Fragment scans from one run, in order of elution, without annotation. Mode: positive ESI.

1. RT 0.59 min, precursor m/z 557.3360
127.0933 15
138.0711 11
155.0883 16
169.1135 24
197.1094 15
197.1359 14
217.1396 17
233.1423 8
239.1576 100
242.1324 9
256.1822 23
274.1606 11
279.1538 10
296.1817 12
330.1988 9
413.2445 12
529.3367 78
530.3382 20

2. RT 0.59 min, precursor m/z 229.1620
70.0680 100
84.0836 19
91.0558 60
95.0640 72
98.0958 15
120.0840 17
124.1067 14
131.0728 18
136.0741 15
144.0837 15
145.0792 19
146.0985 26
147.0969 47
148.0837 15
149.1137 18
161.1120 42
172.1029 15
173.1189 14

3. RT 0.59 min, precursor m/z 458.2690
70.0700 22
98.0651 8
110.0760 100
112.0920 20
127.0927 11
137.1142 8
140.0863 9
152.0864 8
154.1018 10
157.1148 10
169.1145 45
178.1401 41
190.1473 9
197.1125 17
223.1625 9
251.1594 13
413.2460 8
430.2719 10

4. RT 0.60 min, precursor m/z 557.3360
70.0687 15
112.0910 17
115.0915 13
127.0908 23
155.0895 27
167.0999 19
169.1126 39
185.1110 17
197.1099 32
197.1362 26
217.1428 27
239.1582 100
240.1608 18
256.1842 28
296.1852 22
413.2377 19
529.3412 93
530.3380 30

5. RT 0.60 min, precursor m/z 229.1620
70.0692 62
82.0695 40
84.0847 34
86.1000 23
95.0644 94
98.0634 18
107.0599 17
108.0874 19
109.0804 23
119.0684 16
123.0974 27
133.0801 26
136.1033 17
137.1124 100
159.0964 20
161.1113 52
198.1373 16
227.1685 17

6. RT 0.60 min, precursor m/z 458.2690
70.0691 46
110.0745 100
112.0901 31
127.0924 20
137.1141 11
139.1248 11
149.1156 10
155.0895 15
157.1112 10
169.1145 58
178.1399 34
197.1090 13
217.1379 22
223.1668 14
233.1456 10
251.1551 16
292.1642 11
430.2653 21

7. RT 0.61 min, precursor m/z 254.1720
98.0646 20
122.1012 13
123.1016 3
125.0760 65
126.0795 3
153.0719 3
154.0798 6
167.1242 65
168.1264 5
194.1363 3
195.1197 100
196.1223 11

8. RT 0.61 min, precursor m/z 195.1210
70.0687 92
82.0688 23
94.0679 19
97.0796 25
98.0656 100
109.0850 19
110.0805 31
121.0858 20
122.1033 35
123.0959 18
124.1037 21
125.0764 73
136.0650 20
137.1132 15
150.1232 19
154.0845 29
169.0801 16
195.1199 28

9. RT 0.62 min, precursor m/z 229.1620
68.0519 7
70.0689 100
72.0835 7
81.0624 7
95.0647 42
98.0654 7
99.0615 11
119.0669 7
122.0975 11
123.0952 14
137.1087 7
147.0981 7
148.1095 7
149.1136 9
161.1154 11
173.1154 11
174.1213 7
187.1250 14

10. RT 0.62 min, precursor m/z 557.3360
70.0688 17
98.0637 7
120.0863 3
126.0601 4
166.0916 3
169.1126 2
171.1562 5
195.1177 2
217.1379 3
239.1568 4
263.1471 100
264.1517 12
360.2017 12
361.2066 2
529.3354 3

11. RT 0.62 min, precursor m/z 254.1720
70.0691 23
97.0800 6
98.0642 80
99.0705 6
121.0683 2
122.1010 17
123.1024 3
125.0758 82
126.0787 6
153.0694 2
154.0797 7
166.1389 2
167.1241 64
168.1267 7
193.1024 2
194.1359 3
195.1197 100
196.1232 10

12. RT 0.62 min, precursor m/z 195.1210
70.0699 100
80.0539 19
82.0669 19
91.0603 36
95.0665 33
97.0831 21
98.0648 84
109.0792 48
110.0824 27
111.0976 25
122.1011 61
123.0950 22
125.0769 69
131.0688 18
137.1109 33
153.0724 27
154.0836 18
195.1191 21

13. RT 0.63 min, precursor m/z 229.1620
70.0693 100
81.0725 6
86.1001 17
95.0647 18
106.0734 6
107.0864 6
109.0825 12
119.0385 7
122.1045 8
130.0699 6
137.1084 7
141.1118 11
142.0867 6
147.0966 12
160.1045 7
165.1101 10
175.1289 18
187.1195 6

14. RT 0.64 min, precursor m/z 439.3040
70.0691 76
71.0722 4
86.1005 37
98.0643 16
116.0754 30
126.0596 5
183.1560 100
184.1594 10
211.1518 34
212.1538 3
229.1630 27
326.2170 3

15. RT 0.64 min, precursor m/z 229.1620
68.0544 6
70.0688 100
85.0781 8
86.0991 9
87.0600 6
91.0602 6
95.0635 15
96.0522 5
106.0722 5
109.0880 9
111.0975 8
123.0966 6
135.0966 9
140.0583 6
143.0781 6
145.0834 5
160.1066 10
175.1296 38

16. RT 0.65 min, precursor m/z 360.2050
70.0692 100
71.0730 4
98.0648 2
103.0594 5
116.0755 24
120.0858 68
121.0892 4
217.1421 9
218.1427 2
263.1487 4

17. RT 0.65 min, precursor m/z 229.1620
68.0535 10
70.0693 100
77.0431 8
84.0833 7
86.0974 18
91.0609 12
95.0661 21
98.0656 13
115.0622 8
132.0780 11
134.0887 16
137.1117 16
143.0741 13
158.0999 7
160.1079 13
173.1117 8
175.1290 76
187.1282 12

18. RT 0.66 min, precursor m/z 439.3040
70.0691 74
71.0721 2
86.1008 37
87.1036 2
98.0648 15
116.0754 32
126.0599 5
183.1561 100
184.1594 10
211.1516 33
212.1548 3
229.1628 24
326.2206 2

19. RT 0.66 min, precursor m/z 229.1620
70.0691 100
83.0624 6
84.0842 5
91.0572 14
95.0659 9
98.0651 7
106.0731 8
109.0798 7
118.0668 5
121.0703 5
122.0849 6
136.1001 5
160.1028 11
161.1166 7
163.0952 5
171.0703 5
173.1134 5
175.1305 48

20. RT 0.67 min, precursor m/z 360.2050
70.0691 100
71.0726 4
84.0827 2
98.0651 4
103.0592 6
104.0597 2
116.0756 26
120.0861 71
121.0896 5
135.0975 2
217.1406 6
263.1513 5

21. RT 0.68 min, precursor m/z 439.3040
70.0691 69
71.0720 2
86.1006 33
98.0642 14
116.0753 28
126.0595 7
183.1561 100
184.1583 9
211.1518 32
229.1618 22
326.2162 3

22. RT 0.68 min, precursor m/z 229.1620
70.0691 100
79.0572 8
83.0473 14
84.0816 11
86.0997 11
91.0609 7
95.0661 25
103.0556 12
109.0806 9
116.0755 8
118.0718 16
123.0973 8
147.0969 9
160.1088 15
171.0980 9
175.1279 54
202.1441 7
227.1351 8

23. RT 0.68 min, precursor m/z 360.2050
70.0689 100
98.0653 3
103.0577 7
104.0565 2
116.0755 22
117.0810 3
120.0859 57
121.0868 4
210.0574 2
217.1399 8
263.1472 3

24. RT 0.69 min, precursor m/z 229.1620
70.0691 91
80.0557 10
83.0659 15
86.0968 28
95.0744 16
98.0638 14
103.0652 13
118.0725 17
128.0685 12
143.0794 14
146.0652 14
147.0936 11
152.1039 8
158.0973 17
160.1054 10
173.1157 10
175.1295 100
189.1507 12

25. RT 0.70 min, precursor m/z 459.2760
70.0691 81
72.0844 7
98.0645 22
120.0853 4
126.0594 11
138.0570 7
154.0890 6
166.0900 3
169.1396 13
197.1367 3
233.1351 3
251.1455 27
263.1478 100
264.1509 13
318.2252 9
348.2004 6
360.2033 14
364.2313 26

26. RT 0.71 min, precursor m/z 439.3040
70.0690 73
71.0721 3
86.1008 33
98.0646 14
116.0755 27
126.0607 6
183.1562 100
184.1600 10
211.1513 30
212.1558 4
229.1629 19
230.1675 2
326.2195 2

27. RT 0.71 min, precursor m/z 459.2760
70.0691 77
71.0716 4
72.0852 5
98.0642 22
120.0860 5
126.0596 9
138.0587 6
154.0893 6
166.0912 4
169.1398 13
233.1333 4
251.1442 26
263.1485 100
264.1514 14
318.2246 9
348.2010 4
360.2048 12
364.2326 26

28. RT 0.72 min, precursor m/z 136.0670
65.0176 3
67.0328 4
77.0169 2
92.0286 52
93.0312 2
94.0442 8
109.0555 3
119.0402 100
120.0425 5
136.0674 16

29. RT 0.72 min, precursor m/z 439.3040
70.0692 72
71.0733 3
86.1008 33
98.0648 13
116.0751 30
117.0800 2
126.0591 4
167.1610 3
183.1562 100
184.1583 9
211.1515 30
212.1535 4
229.1619 20
230.1647 3
326.2198 3

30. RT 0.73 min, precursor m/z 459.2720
70.0691 84
71.0726 3
72.0842 7
98.0642 17
120.0859 3
126.0602 10
138.0577 4
154.0900 4
166.0936 3
167.1229 3
169.1404 12
197.1355 3
251.1453 11
263.1480 100
264.1520 13
318.2264 6
360.2028 15
364.2279 16

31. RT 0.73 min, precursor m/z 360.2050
70.0690 100
71.0718 6
77.0439 2
86.1008 3
91.0551 3
98.0626 8
103.0576 8
116.0748 18
120.0851 71
121.0879 7
124.1181 3
173.1125 2
181.0852 2
217.1395 7
229.1673 3
263.1479 5
316.2250 6
330.2574 3

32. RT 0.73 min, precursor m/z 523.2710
70.0693 34
91.0572 5
98.0639 5
103.0579 4
116.0757 24
119.0537 6
120.0854 63
121.0890 6
126.0582 3
136.0809 100
137.0824 5
217.1404 55
218.1441 6
233.1369 21
234.1372 2
245.1350 9
261.1329 11
263.1473 10

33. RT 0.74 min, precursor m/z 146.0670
65.0415 5
77.0427 11
78.0461 6
89.0426 17
90.0482 14
91.0585 100
92.0610 8
103.0594 6
104.0608 6
108.0496 5
116.0503 2
117.0627 35
118.0693 22

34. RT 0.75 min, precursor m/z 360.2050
70.0696 100
77.0407 6
91.0589 5
98.0603 5
103.0580 8
105.0749 4
116.0739 20
120.0851 81
121.0890 4
126.0596 5
136.0679 4
136.0954 3
138.1201 3
144.0819 4
145.0775 4
146.0571 3
181.1033 4
217.1387 6

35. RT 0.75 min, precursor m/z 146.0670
65.0411 3
77.0423 9
78.0457 8
89.0432 11
90.0498 9
91.0583 100
92.0628 5
103.0584 3
104.0614 4
108.0465 3
116.0637 2
117.0619 31
118.0709 16
128.0547 3
144.0806 3

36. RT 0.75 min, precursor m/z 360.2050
70.0691 100
71.0721 7
91.0603 3
96.0791 3
98.0643 4
103.0571 7
114.1007 3
116.0759 20
120.0865 75
136.0658 7
138.1183 6
140.0730 5
142.1250 5
166.0850 3
198.1441 7
213.1251 3
217.1411 6
263.1532 3

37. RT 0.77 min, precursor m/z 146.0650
65.0427 5
77.0429 10
78.0462 7
89.0441 14
90.0499 14
91.0582 100
92.0620 9
102.0371 2
104.0598 4
108.0502 3
116.0610 6
117.0621 30
118.0710 19
119.0757 3
144.0829 3

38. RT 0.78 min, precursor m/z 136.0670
92.0283 32
94.0443 6
109.0561 2
119.0402 100
120.0429 4
136.0671 14

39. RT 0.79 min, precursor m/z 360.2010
70.0690 100
71.0722 7
86.1022 5
94.0712 6
98.0629 5
103.0577 13
109.0818 5
116.0739 30
120.0856 74
121.0900 7
136.0696 9
137.1117 5
142.1282 9
181.1077 7
188.0725 8
217.1327 8
263.1467 7
271.1318 4

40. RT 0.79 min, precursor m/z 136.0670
65.0175 3
67.0316 4
82.0454 2
91.0581 4
92.0286 43
93.0306 3
94.0433 10
109.0560 2
119.0401 100
120.0421 5
123.0944 4
136.0676 13

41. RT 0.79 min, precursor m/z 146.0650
65.0420 5
77.0418 14
78.0462 4
89.0436 16
90.0498 12
91.0587 100
92.0608 9
103.0582 4
104.0625 5
115.0614 2
116.0602 4
117.0616 38
118.0674 19
128.0547 2

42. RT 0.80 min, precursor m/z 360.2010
70.0695 100
71.0719 8
86.0988 4
98.0640 4
103.0574 8
116.0751 25
120.0853 87
121.0900 9
136.0674 5
136.1100 6
137.1118 5
139.1244 7
142.1304 8
151.1407 4
181.1041 4
217.1416 9
223.1409 4
263.1470 6

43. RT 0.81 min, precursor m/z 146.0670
65.0422 3
77.0431 11
78.0458 6
89.0437 13
90.0506 14
91.0581 100
92.0620 7
101.0418 2
103.0594 4
104.0619 4
116.0614 2
117.0625 39
118.0694 17
128.0593 3

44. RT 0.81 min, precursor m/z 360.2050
70.0693 100
71.0723 7
87.1053 4
103.0572 9
104.0571 6
116.0746 18
117.0765 5
118.0765 5
120.0856 89
121.0874 9
124.1143 5
130.0733 4
132.0844 5
135.0953 4
137.1134 5
142.1303 8
162.1108 4
217.1376 7

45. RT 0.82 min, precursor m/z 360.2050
70.0683 78
84.0859 6
98.0658 16
103.0535 6
112.0824 8
116.0765 28
120.0854 100
121.0892 25
122.0903 9
136.0687 14
137.1109 12
142.1278 12
149.1139 6
169.0827 8
180.0942 6
182.0923 6
217.1413 9
263.1528 11

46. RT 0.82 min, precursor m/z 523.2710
70.0686 32
91.0586 10
98.0661 3
116.0738 23
119.0547 8
120.0855 59
121.0889 4
130.0678 4
136.0807 100
137.0842 8
217.1393 48
218.1438 7
233.1365 18
234.1340 3
245.1367 13
261.1327 10
262.1317 2
263.1504 13

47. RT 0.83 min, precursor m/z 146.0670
65.0411 5
77.0419 10
78.0454 6
89.0427 14
90.0501 11
91.0583 100
92.0614 6
103.0590 4
104.0620 5
117.0626 34
118.0689 17

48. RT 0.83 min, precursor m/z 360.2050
70.0687 100
72.0843 5
86.1015 6
93.0719 5
98.0656 12
103.0580 8
104.0615 4
116.0752 13
117.0767 7
118.0702 4
120.0862 43
121.0924 6
126.0593 4
138.1214 5
142.1258 10
170.0618 4
188.1505 6
217.1463 4

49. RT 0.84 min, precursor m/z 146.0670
77.0421 12
78.0467 8
89.0422 17
90.0503 12
91.0580 100
92.0627 8
103.0574 4
104.0612 8
116.0637 2
117.0619 31
118.0686 18
128.0572 3
144.0831 3

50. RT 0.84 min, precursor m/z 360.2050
70.0690 100
86.0999 5
87.0712 5
98.0641 10
102.0559 5
103.0593 16
116.0744 16
120.0855 83
121.0859 13
136.0755 5
139.0927 5
142.1286 16
156.1476 6
162.1072 6
163.1282 8
169.0894 5
213.1063 5
263.1449 6

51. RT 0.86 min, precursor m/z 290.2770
74.0628 10
88.0801 100
103.0582 11
109.0829 9
118.0890 12
123.0974 6
130.0717 82
131.0744 6
132.0488 29
132.0815 5
136.0676 31
137.1118 8
158.0652 16
160.0839 13
242.2561 58
243.2589 10
244.2608 11
290.2747 5

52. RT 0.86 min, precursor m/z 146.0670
65.0413 4
77.0421 17
78.0469 7
89.0423 14
90.0490 14
91.0583 100
92.0631 5
103.0574 4
104.0626 8
116.0637 3
117.0620 43
118.0691 17
119.0776 3

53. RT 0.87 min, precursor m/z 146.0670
65.0418 3
77.0422 11
78.0457 7
79.0567 2
89.0438 10
90.0505 12
91.0585 100
92.0624 7
103.0560 6
104.0606 4
116.0645 3
117.0623 28
118.0688 23
128.0557 2

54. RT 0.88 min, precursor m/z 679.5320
100.1172 36
182.1608 27
209.1725 73
210.1570 100
211.1583 8
226.2005 11
228.1671 8
326.2910 18
336.2399 17
343.3166 7
435.3457 13
436.3381 8
452.3742 11
453.3657 10
532.3254 10
552.4629 8
661.5193 17
679.5311 100

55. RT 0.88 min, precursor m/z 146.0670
65.0429 6
77.0418 15
78.0465 6
89.0420 18
90.0500 14
91.0585 100
92.0615 9
104.0642 4
116.0575 3
117.0627 43
118.0689 23
119.0696 2
144.0830 4

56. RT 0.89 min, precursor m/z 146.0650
65.0418 3
77.0428 20
78.0446 5
89.0440 13
90.0505 10
91.0583 100
92.0619 8
103.0599 6
104.0640 5
115.0529 2
116.0583 4
117.0625 35
118.0696 18
144.0822 3

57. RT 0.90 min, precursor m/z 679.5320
100.1161 40
182.1598 26
209.1721 79
210.1570 100
211.1579 11
226.1988 14
228.1695 7
309.2667 7
326.2889 19
336.2375 19
337.2321 10
343.3155 7
435.3459 13
436.3359 8
452.3734 13
552.4633 10
661.5211 16
679.5295 100

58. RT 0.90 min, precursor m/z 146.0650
65.0410 3
77.0410 14
78.0449 7
89.0437 14
90.0500 11
91.0583 100
92.0624 6
93.0734 2
103.0574 7
104.0627 5
116.0656 2
117.0617 32
118.0704 15
146.0666 2

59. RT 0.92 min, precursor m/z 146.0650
65.0426 4
75.0287 3
77.0428 13
78.0455 9
89.0422 18
90.0500 7
91.0582 100
92.0612 9
103.0588 7
104.0629 5
117.0625 34
118.0677 14
119.0711 3
128.0559 3
144.0806 5

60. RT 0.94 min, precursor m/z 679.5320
100.1164 37
182.1614 29
209.1725 78
210.1577 97
211.1601 8
226.1996 11
228.1672 8
326.2908 17
336.2391 20
337.2276 7
435.3447 15
436.3358 10
452.3733 13
453.3656 9
552.4652 9
661.5208 17
662.5220 8
679.5311 100

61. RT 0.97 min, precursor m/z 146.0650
65.0423 5
77.0426 15
78.0448 11
89.0421 18
90.0472 6
91.0580 100
92.0613 14
103.0600 7
103.9658 3
104.0627 5
116.0634 4
117.0617 32
118.0692 19
128.0466 4
134.0920 2
144.0808 6
146.0665 4

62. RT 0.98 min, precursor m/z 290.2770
74.0641 4
88.0797 100
89.0805 4
118.0913 13
130.0703 5
242.2563 70
243.2599 11
272.2660 3
290.2778 2

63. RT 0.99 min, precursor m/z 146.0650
65.0429 6
77.0424 19
78.0461 12
89.0396 9
90.0499 19
91.0581 100
91.9051 3
92.0605 16
103.0585 7
104.0605 9
116.0619 5
117.0622 36
118.0683 15
127.0579 3
128.0557 10
131.0562 4
144.0860 3
146.0673 4

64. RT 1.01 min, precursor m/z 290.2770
74.0624 2
88.0799 100
89.0822 4
118.0907 13
130.0700 3
242.2560 70
243.2593 12
272.2635 3
290.2760 2

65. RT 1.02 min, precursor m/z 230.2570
91.0609 35
103.0606 33
108.0456 34
115.0574 64
117.0638 31
118.0697 47
125.0787 100
126.0780 50
130.0713 57
143.0772 79
144.0816 27
153.1076 27
154.0676 29
158.0972 36
167.0793 49
181.1060 24
182.1129 29
212.2418 41

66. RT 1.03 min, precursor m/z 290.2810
74.0646 2
88.0801 100
89.0829 4
118.0910 13
130.0698 2
242.2561 69
243.2603 10
272.2671 2
290.2799 2

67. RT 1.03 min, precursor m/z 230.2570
70.0688 37
71.0737 19
84.0468 32
91.0578 28
103.0560 36
115.0582 27
117.0643 29
125.0757 100
126.0831 22
129.0717 18
130.0664 38
142.0663 20
143.0752 50
155.0571 19
157.1012 19
158.1063 34
181.1030 50
230.2540 32

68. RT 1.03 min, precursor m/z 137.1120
78.0456 2
80.0546 30
81.0594 5
82.0682 4
91.0597 2
92.0512 5
94.0694 14
96.0681 2
96.0850 10
107.0654 4
108.0688 2
115.0583 3
119.0398 5
120.0369 3
121.0800 15
122.0878 14
135.0963 14
137.1128 100

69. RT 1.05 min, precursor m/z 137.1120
77.0447 4
80.0533 20
81.0622 6
82.0706 6
91.0545 3
94.0697 11
96.0841 6
97.0811 4
98.0828 2
106.0701 2
107.0660 5
115.0592 3
119.0410 4
121.0807 23
122.0904 9
124.0815 3
135.0973 9
137.1130 100

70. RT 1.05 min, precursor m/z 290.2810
74.0639 3
88.0798 100
89.0832 3
118.0914 15
242.2560 70
243.2597 11

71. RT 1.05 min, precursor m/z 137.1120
69.0742 3
70.0700 3
77.0437 4
80.0550 24
81.0617 8
82.0695 3
92.0260 4
93.0732 2
94.0701 15
95.0708 4
96.0855 14
97.0809 2
107.0632 6
111.1006 3
121.0790 17
122.0894 9
135.0966 9
137.1128 100

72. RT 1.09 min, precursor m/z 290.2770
74.0636 6
88.0801 100
89.0833 3
118.0899 17
242.2560 67
243.2601 9
272.2682 3

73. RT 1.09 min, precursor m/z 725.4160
70.0688 33
84.0479 30
86.1008 21
102.0594 37
115.0907 84
119.0541 9
136.0810 100
137.0830 13
141.1096 11
198.1305 10
226.1259 52
231.1041 10
240.2417 11
246.1328 11
247.1163 10
249.1699 13
263.1486 11
389.1896 13

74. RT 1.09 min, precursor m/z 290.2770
74.0630 5
88.0796 100
89.0844 5
105.0742 3
118.0909 10
122.0849 2
124.1041 3
242.2557 68
243.2598 10
272.2632 2
